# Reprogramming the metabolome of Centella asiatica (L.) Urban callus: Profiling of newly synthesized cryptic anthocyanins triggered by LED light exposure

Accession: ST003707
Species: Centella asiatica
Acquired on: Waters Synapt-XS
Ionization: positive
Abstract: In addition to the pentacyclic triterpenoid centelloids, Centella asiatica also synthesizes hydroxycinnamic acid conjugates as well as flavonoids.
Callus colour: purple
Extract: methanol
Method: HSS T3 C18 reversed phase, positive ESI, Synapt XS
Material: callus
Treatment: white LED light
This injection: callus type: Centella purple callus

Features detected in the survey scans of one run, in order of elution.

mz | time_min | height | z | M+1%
354.310 | 18.76 | 2.2e2 | - | -
171.162 | 18.78 | 3.6e2 | - | -
158.110 | 18.78 | 2.2e2 | - | -
187.142 | 18.79 | 2.4e2 | - | -
280.115 | 18.81 | 2.6e2 | - | -
224.145 | 18.82 | 3.6e2 | - | -
280.119 | 18.86 | 2.9e2 | - | -
191.007 | 18.88 | 3.2e2 | - | -
158.015 | 18.90 | 2.5e2 | - | -
191.008 | 18.92 | 3.6e2 | - | -
187.141 | 18.93 | 2.2e2 | - | -
171.162 | 18.95 | 3.6e2 | - | -
182.999 | 18.95 | 2.4e2 | - | -
280.118 | 18.96 | 2.7e2 | - | -
187.145 | 19.00 | 2.5e2 | - | -
171.164 | 19.06 | 3.6e2 | - | -
174.142 | 19.08 | 2.3e2 | - | -
191.010 | 19.08 | 2.8e2 | - | -
171.163 | 19.12 | 3.6e2 | - | -
187.139 | 19.13 | 2.2e2 | - | -
158.015 | 19.15 | 2.2e2 | - | -
191.007 | 19.18 | 3.2e2 | - | -
171.162 | 19.18 | 3.1e2 | - | -
158.013 | 19.22 | 2.2e2 | - | -
194.133 | 19.25 | 2.5e2 | - | -
187.141 | 19.27 | 2.3e2 | - | -
199.195 | 19.27 | 2.2e2 | - | -
191.008 | 19.29 | 3.1e2 | - | -
280.115 | 19.30 | 3.4e2 | - | -
183.001 | 19.30 | 2.1e2 | - | -
171.164 | 19.33 | 2.8e2 | - | -
224.148 | 19.35 | 3.5e2 | - | -
280.121 | 19.36 | 2.8e2 | - | -
224.145 | 19.36 | 3.4e2 | - | -
279.175 | 19.37 | 2.2e2 | - | -
187.142 | 19.40 | 2.4e2 | - | -
280.118 | 19.44 | 3.1e2 | - | -
171.162 | 19.49 | 3.6e2 | - | -
194.132 | 19.49 | 3.0e2 | - | -
224.148 | 19.49 | 3.0e2 | - | -
